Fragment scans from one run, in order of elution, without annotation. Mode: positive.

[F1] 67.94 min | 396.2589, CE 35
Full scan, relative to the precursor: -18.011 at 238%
195.214 97
257.320 103
267.745 117
337.405 167
352.036 98
359.733 83
378.310 999
379.044 150
379.705 127

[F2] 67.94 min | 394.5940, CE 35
192.122 45
323.082 60
341.251 127
344.972 170
348.973 60
376.322 159
377.386 999

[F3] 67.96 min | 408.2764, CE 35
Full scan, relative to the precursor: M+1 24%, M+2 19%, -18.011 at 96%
177.069 104
187.150 75
197.070 124
265.212 103
285.349 86
305.127 63
308.297 103
337.135 341
340.883 225
372.664 181
390.461 999
391.402 220

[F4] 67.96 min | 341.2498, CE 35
135.080 72
211.106 59
323.285 999

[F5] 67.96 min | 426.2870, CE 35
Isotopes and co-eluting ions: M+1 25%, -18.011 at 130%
154.011 917
299.185 493
327.972 999
371.927 618
390.863 309
408.278 533

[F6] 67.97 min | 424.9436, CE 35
123.035 145
166.932 165
229.144 136
243.209 304
269.137 126
325.346 245
326.155 387
330.399 175
337.351 191
379.109 999
393.006 106
407.439 624

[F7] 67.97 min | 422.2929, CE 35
167.031 207
209.231 180
223.227 118
247.224 475
256.762 193
275.114 105
279.344 218
281.340 131
294.265 160
294.994 194
299.243 312
303.991 366
308.078 105
311.117 637
337.286 999
341.692 180
355.224 158
380.268 217
386.867 182
391.255 225
404.333 904
405.064 299

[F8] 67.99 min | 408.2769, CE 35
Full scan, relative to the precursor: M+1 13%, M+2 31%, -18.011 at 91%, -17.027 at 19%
149.127 48
215.040 141
242.801 102
257.231 96
265.261 61
323.360 348
325.405 142
337.359 297
355.377 163
359.309 104
372.863 67
390.414 999
391.343 179

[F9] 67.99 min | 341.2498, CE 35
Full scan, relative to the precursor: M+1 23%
313.312 98
323.334 999

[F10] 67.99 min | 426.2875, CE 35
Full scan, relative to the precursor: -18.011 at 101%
138.058 527
181.001 295
193.204 480
231.251 505
281.154 185
292.176 171
323.365 999
327.898 217
368.026 106
380.030 450
391.238 977
406.347 186
407.927 885

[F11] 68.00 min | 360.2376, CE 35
151.083 89
153.151 89
159.111 74
189.138 81
212.817 69
231.130 68
233.911 100
249.138 160
268.234 84
275.153 153
282.735 87
289.124 158
293.293 110
311.192 333
315.214 95
318.397 89
324.229 226
325.138 527
329.244 88
341.261 203
342.296 999
343.214 268

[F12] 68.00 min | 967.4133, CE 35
921.864 380
927.916 456
946.450 999

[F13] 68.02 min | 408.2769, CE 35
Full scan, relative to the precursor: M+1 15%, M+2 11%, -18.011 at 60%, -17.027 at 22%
164.913 310
215.254 425
263.264 424
285.196 139
345.276 544
346.052 172
357.312 321
363.081 304
367.080 999

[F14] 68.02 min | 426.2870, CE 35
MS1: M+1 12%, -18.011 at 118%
143.030 195
172.876 110
206.180 82
221.266 54
241.291 71
283.260 194
291.359 110
363.109 149
364.117 267
369.410 213
382.260 226
384.399 180
408.199 999
409.115 552

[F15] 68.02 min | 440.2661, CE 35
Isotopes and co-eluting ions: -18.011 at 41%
159.075 95
180.964 167
189.024 106
216.222 333
219.027 85
221.276 106
229.066 187
255.262 189
346.045 108
366.974 184
368.146 352
398.918 115
405.413 95
409.091 143
421.651 155
422.311 999
423.446 335
432.015 373

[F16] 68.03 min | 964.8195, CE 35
932.113 999

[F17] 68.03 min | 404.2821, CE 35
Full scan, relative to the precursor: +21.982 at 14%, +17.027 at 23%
337.299 543
341.327 61
347.403 46
355.249 999
373.038 82
387.176 46

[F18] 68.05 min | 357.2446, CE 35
321.187 46
339.368 999

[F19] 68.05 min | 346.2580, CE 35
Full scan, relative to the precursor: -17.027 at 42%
182.855 681
223.225 999
237.043 566
304.312 808
314.999 548
328.340 474

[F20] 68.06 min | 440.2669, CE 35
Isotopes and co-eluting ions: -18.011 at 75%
132.851 292
243.179 179
326.271 181
354.131 375
363.879 109
366.008 179
390.900 77
422.072 999
430.326 125

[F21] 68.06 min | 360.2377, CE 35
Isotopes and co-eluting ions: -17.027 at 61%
127.085 216
138.956 137
151.090 243
152.968 158
165.034 156
168.973 416
196.965 260
217.134 285
249.269 301
250.926 115
265.072 453
279.979 48
283.112 329
289.131 241
292.896 458
296.129 168
311.134 131
322.749 122
325.086 307
329.014 279
341.801 999
343.192 177

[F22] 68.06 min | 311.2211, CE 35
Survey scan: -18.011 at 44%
164.914 56
185.148 45
196.100 43
208.217 42
251.150 137
253.038 117
283.179 64
287.170 43
293.308 999

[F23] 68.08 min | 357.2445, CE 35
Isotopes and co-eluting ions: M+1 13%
290.091 64
321.186 69
339.310 999

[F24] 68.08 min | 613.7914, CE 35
317.344 253
395.421 81
434.173 369
443.090 466
455.151 236
457.469 467
464.207 198
473.080 520
523.365 497
531.017 999

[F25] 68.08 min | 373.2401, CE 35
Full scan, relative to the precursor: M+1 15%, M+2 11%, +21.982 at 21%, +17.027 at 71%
174.098 79
181.071 153
242.975 73
259.231 107
265.252 190
287.211 65
329.692 41
355.309 999

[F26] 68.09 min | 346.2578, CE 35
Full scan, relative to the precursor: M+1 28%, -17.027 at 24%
150.972 86
177.023 171
186.851 70
223.169 196
229.219 177
234.965 87
279.314 89
293.327 305
314.879 273
328.312 999

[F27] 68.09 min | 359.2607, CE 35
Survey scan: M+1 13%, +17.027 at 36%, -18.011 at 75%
265.311 59
287.250 46
310.082 57
315.130 48
323.308 322
341.223 999

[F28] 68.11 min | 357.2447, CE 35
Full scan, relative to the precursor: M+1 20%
245.196 54
321.293 106
339.304 999

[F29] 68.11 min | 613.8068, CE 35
182.895 147
393.147 147
396.865 172
409.157 138
434.136 999
436.378 487
446.122 166
553.840 934
595.822 293
597.427 110

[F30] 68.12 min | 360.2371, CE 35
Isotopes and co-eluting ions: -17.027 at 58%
180.992 133
215.203 83
264.876 128
269.205 67
270.992 58
307.322 156
311.179 519
324.124 128
325.363 61
341.665 136
342.691 999

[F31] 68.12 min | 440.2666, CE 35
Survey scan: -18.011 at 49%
149.108 128
164.918 107
186.807 76
197.092 62
230.754 106
233.211 100
235.043 141
311.303 80
327.349 101
353.352 157
381.719 76
386.819 53
393.314 86
394.174 417
406.442 178
422.121 999
423.482 150

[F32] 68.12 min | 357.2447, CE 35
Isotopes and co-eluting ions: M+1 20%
251.313 126
265.312 83
323.147 122
323.772 60
341.378 999

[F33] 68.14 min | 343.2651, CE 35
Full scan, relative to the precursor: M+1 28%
325.269 999

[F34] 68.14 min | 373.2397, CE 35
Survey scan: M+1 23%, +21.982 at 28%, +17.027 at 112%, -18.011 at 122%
161.159 77
165.041 59
173.085 174
174.978 73
215.016 97
226.923 65
229.229 142
235.243 346
253.298 84
257.088 200
259.073 73
264.923 44
272.134 52
273.190 77
278.146 101
281.314 384
319.319 217
323.164 177
355.249 999

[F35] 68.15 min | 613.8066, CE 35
305.321 354
323.288 229
395.479 120
415.427 284
426.302 131
475.520 291
514.127 999
582.454 170
596.290 160

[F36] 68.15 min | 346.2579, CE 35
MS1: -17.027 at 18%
137.166 109
146.948 137
155.112 162
174.173 128
180.955 633
183.236 164
188.867 152
198.962 164
203.115 164
211.106 455
235.008 261
237.204 723
275.214 246
293.194 999
297.313 297
311.210 326
314.839 697
328.288 645
329.222 272

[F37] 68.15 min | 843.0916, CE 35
577.921 560
789.272 908
799.250 999

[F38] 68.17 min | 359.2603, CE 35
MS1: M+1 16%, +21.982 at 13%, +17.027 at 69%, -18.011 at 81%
208.948 42
251.312 83
317.906 48
323.212 126
328.348 45
341.285 999

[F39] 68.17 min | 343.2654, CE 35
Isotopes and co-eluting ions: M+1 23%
239.939 70
289.266 140
325.329 999

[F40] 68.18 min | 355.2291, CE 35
151.029 47
313.825 306
332.062 41
337.235 999
346.300 125

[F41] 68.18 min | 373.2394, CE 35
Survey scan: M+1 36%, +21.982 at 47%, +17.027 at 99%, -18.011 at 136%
213.178 281
242.907 100
355.289 999
356.142 389

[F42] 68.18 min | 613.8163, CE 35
176.889 768
375.092 470
429.294 999
455.085 250
472.255 548
483.314 250
535.299 249
550.526 794
604.168 556

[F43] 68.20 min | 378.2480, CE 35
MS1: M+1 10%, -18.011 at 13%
123.141 88
144.973 325
168.835 151
182.973 123
203.017 71
218.225 111
221.092 914
255.161 207
265.043 118
277.343 240
287.194 152
288.961 123
304.286 135
342.789 627
343.392 88
351.181 118
360.036 770
360.990 999

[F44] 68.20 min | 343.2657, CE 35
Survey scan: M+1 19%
307.249 43
325.329 999

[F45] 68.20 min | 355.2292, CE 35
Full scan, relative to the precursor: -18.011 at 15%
157.160 301
167.969 206
230.253 862
313.840 467
336.969 999

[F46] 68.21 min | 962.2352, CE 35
274.473 670
601.544 307
764.029 999
826.480 359

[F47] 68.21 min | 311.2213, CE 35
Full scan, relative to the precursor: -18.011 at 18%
133.145 74
162.060 87
176.858 53
180.990 40
182.910 44
253.178 194
293.157 999
294.228 51

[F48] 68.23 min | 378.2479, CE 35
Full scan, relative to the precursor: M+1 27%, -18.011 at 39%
271.133 668
320.175 619
342.871 581
360.374 999
361.063 357

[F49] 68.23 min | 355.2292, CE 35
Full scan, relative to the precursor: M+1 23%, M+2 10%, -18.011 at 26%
157.047 119
212.955 48
297.268 42
313.839 273
318.813 68
324.952 54
337.316 999

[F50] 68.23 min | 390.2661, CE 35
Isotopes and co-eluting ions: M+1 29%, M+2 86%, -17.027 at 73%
341.091 999
355.214 442
359.328 229

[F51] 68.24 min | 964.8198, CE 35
947.988 999

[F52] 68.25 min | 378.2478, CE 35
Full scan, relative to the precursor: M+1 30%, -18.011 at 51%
113.004 180
127.113 91
150.982 179
165.150 309
194.991 134
233.977 86
288.976 290
308.268 154
342.824 999
359.900 701
361.276 483

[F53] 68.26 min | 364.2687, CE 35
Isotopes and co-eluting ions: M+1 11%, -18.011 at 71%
219.117 103
242.828 557
279.170 425
329.038 188
346.797 999

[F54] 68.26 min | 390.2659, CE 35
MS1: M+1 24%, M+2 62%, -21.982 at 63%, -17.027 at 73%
136.985 278
214.141 187
269.842 97
341.318 999
355.213 142
373.192 519

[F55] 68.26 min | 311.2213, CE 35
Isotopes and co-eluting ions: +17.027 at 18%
213.165 49
215.233 57
238.947 188
253.018 163
255.232 107
265.299 111
270.872 57
283.054 56
293.264 999

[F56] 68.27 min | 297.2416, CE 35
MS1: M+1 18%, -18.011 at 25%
136.994 41
213.083 45
239.274 148
252.981 41
256.160 99
261.085 79
263.254 50
279.234 999
281.248 59

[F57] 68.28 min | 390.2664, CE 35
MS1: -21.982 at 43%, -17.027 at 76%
161.063 102
299.908 61
341.208 999
355.268 691
372.218 76
373.153 133

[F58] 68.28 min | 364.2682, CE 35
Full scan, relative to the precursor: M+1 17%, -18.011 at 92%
135.101 254
155.204 327
170.966 466
225.030 239
229.019 175
267.237 239
295.357 289
318.198 276
320.986 307
328.326 114
333.358 174
346.288 999

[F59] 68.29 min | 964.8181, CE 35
384.241 208
773.700 175
843.712 66
926.662 999

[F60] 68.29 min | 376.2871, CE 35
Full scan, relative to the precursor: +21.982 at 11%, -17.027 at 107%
132.877 187
178.997 111
204.997 120
211.107 187
227.120 147
263.268 360
313.032 666
327.064 654
341.424 897
345.202 537
359.208 999
361.136 160

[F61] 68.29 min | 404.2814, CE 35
222.186 198
337.191 714
350.402 41
354.704 146
355.428 999
363.152 335
369.305 173
372.994 345
387.233 108

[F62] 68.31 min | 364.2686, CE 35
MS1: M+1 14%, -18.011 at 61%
111.002 154
170.135 86
249.111 112
254.126 216
259.256 56
261.193 122
293.361 61
314.941 156
323.024 71
326.013 291
333.091 82
342.995 369
346.178 999

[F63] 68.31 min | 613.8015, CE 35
212.907 963
315.308 588
339.276 334
413.462 738
437.651 598
481.222 811
570.086 452
595.539 999
596.426 499

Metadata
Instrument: LTQ-FT (Thermo Fisher Scientific)
This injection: blank or medium control
Title: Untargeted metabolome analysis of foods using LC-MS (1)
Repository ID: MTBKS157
